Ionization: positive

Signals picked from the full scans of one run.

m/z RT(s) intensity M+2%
184.993 618 1.9e1 -
130.010 618 1.5e1 -
258.898 618 1.0e1 -
114.975 619 1.0e1 -
699.363 619 4.9e1 -
182.980 619 1.7e1 -
191.185 619 1.0e1 -
368.647 621 1.1e1 -
117.964 621 1.0e1 -
659.375 621 4.1e1 -
730.291 621 3.9e1 -
335.262 621 1.6e1 -
366.654 621 8.9e0 -
354.284 622 2.1e1 -
113.017 622 1.6e1 -
367.652 623 1.3e1 -
141.964 623 4.3e1 -
404.341 623 1.2e1 -
186.962 624 4.3e1 -
141.967 624 4.0e1 -
111.988 625 1.6e1 -
241.891 625 2.4e1 -
154.993 626 1.6e1 -
130.971 626 4.6e1 -
141.001 626 1.1e1 -
153.988 626 8.1e0 -
159.973 627 1.1e1 -
165.988 627 1.0e1 -
102.016 627 7.2e0 -
141.963 627 3.8e1 -
236.947 627 8.1e0 -
492.287 628 1.1e1 -
520.284 628 2.9e1 -
100.511 628 2.7e1 -
111.524 629 2.2e1 -
169.984 629 1.4e1 -
100.013 629 9.1e0 -
111.521 629 2.4e1 -
156.997 630 8.1e0 -
111.988 631 1.8e1 -
184.991 632 2.3e1 -
143.964 633 1.8e1 -
165.992 633 7.2e0 -
659.381 634 3.6e1 -
117.962 634 1.2e1 -
258.895 634 1.0e1 -
279.235 634 9.8e0 -
115.968 634 2.3e1 -
1375.739 634 9.1e0 -
677.386 635 2.9e1 -
366.153 635 2.7e1 -
704.847 635 2.5e1 -
715.326 635 1.4e1 -
568.249 635 8.1e0 -
368.151 635 4.1e1 -
706.827 635 1.8e1 -
309.210 635 1.6e1 -
516.339 635 1.2e1 -
365.645 635 8.1e0 -
497.316 636 4.3e1 -
705.335 636 4.0e1 -
702.339 636 1.8e1 -
112.960 636 8.7e0 -
243.217 636 1.6e1 -
660.372 636 1.5e1 -
573.240 636 8.1e0 -
735.281 636 8.1e0 -
158.008 637 1.4e1 -
159.970 637 1.1e1 -
678.371 637 1.0e1 -
365.659 637 9.1e0 -
111.522 637 2.5e1 -
595.296 637 1.8e1 -
728.308 637 1.7e1 -
286.130 637 1.3e1 -
101.071 637 1.0e1 -
568.238 638 1.2e1 -
285.129 638 1.2e1 -
172.000 638 8.1e0 -
336.262 639 1.2e1 -
477.293 639 4.8e1 -
186.964 640 3.6e1 -
112.523 641 1.0e1 -
279.240 642 7.5e0 -
184.996 642 1.7e1 -
412.211 643 1.1e1 -
287.631 643 9.1e0 -
286.625 643 8.1e0 -
492.283 643 3.3e1 -
617.244 643 1.3e1 -
130.015 643 1.1e1 -
130.972 644 3.7e1 -
101.072 644 8.1e0 -
126.966 644 7.1e0 -
186.964 645 4.1e1 -
520.339 645 3.5e1 -
199.992 645 8.1e0 -
144.992 645 8.1e0 -
241.893 646 1.8e1 -
165.995 646 1.3e1 -
112.519 648 1.6e1 -
130.011 648 1.2e1 -
184.990 648 2.2e1 -
111.984 648 1.7e1 -
520.277 649 4.7e1 -
130.972 650 3.0e1 -
141.001 650 1.5e1 -
110.021 651 3.8e1 -
156.968 651 8.1e0 -
111.989 652 1.2e1 -
243.895 652 8.5e0 -
125.972 652 8.1e0 -
158.003 654 2.1e1 -
112.519 655 1.3e1 -
101.075 655 1.0e1 -
258.903 655 1.0e1 -
139.993 656 3.6e1 -
241.887 656 1.7e1 -
169.985 656 1.3e1 -
154.994 657 1.7e1 -
125.978 657 8.1e0 -
143.965 658 2.7e1 -
114.974 658 9.3e0 -
141.002 658 9.1e0 -
115.971 658 2.0e1 -
165.994 658 1.2e1 -
259.215 658 7.1e0 -
184.991 659 2.5e1 -
145.956 659 1.2e1 -
348.146 659 2.2e1 -
141.966 660 4.8e1 -
577.282 661 4.2e1 -
158.008 661 1.8e1 -
184.990 662 2.6e1 -
595.288 662 1.8e1 -
111.987 662 1.5e1 -
243.889 663 1.0e1 -
113.017 664 1.8e1 -
494.329 664 8.1e0 -
145.932 664 8.9e0 -
130.013 665 1.3e1 -
186.968 665 4.2e1 -
139.991 665 3.3e1 -
126.969 665 7.1e0 -
143.968 666 2.1e1 -
184.993 666 2.8e1 -
156.978 666 1.3e1 -
115.968 667 2.4e1 -
101.016 667 7.6e0 -
505.258 668 3.0e1 -
334.260 668 2.1e1 -
130.969 668 3.0e1 -
527.251 668 1.4e1 -
141.961 669 3.6e1 -
258.893 669 1.2e1 -
101.076 669 1.1e1 -
154.994 670 2.1e1 -
487.256 670 2.0e1 -
469.248 670 1.1e1 -
102.016 670 1.0e1 -
334.254 671 2.4e1 -
184.992 672 2.3e1 -
182.980 672 1.7e1 -
112.965 672 1.1e1 -
137.972 673 8.1e0 -
337.276 674 1.7e1 -
145.956 674 1.6e1 -
140.996 674 1.4e1 -
178.995 674 9.1e0 -
479.304 674 3.3e1 -
154.996 674 1.7e1 -
158.006 675 2.2e1 -
111.984 676 1.8e1 -
165.992 676 1.1e1 -
111.522 676 2.8e1 -
130.009 676 1.2e1 -
287.630 677 1.2e1 -
637.194 677 1.2e1 -
561.272 678 1.9e1 -
452.250 678 1.2e1 -
258.899 678 9.1e0 -
141.964 678 4.2e1 -
633.202 678 2.3e1 -
632.200 679 2.1e1 -
634.217 679 1.3e1 -
635.210 679 2.8e1 -
117.964 680 1.1e1 -
124.961 680 8.1e0 -
165.991 681 1.1e1 -
101.076 681 9.6e0 -
142.993 681 9.1e0 -
128.956 681 4.1e1 -
139.991 681 3.3e1 -
143.965 681 2.4e1 -
159.971 681 1.3e1 -
532.357 681 9.1e0 -
261.231 682 1.1e1 -
100.011 682 9.0e0 -
141.001 682 1.8e1 -
186.963 683 3.8e1 -
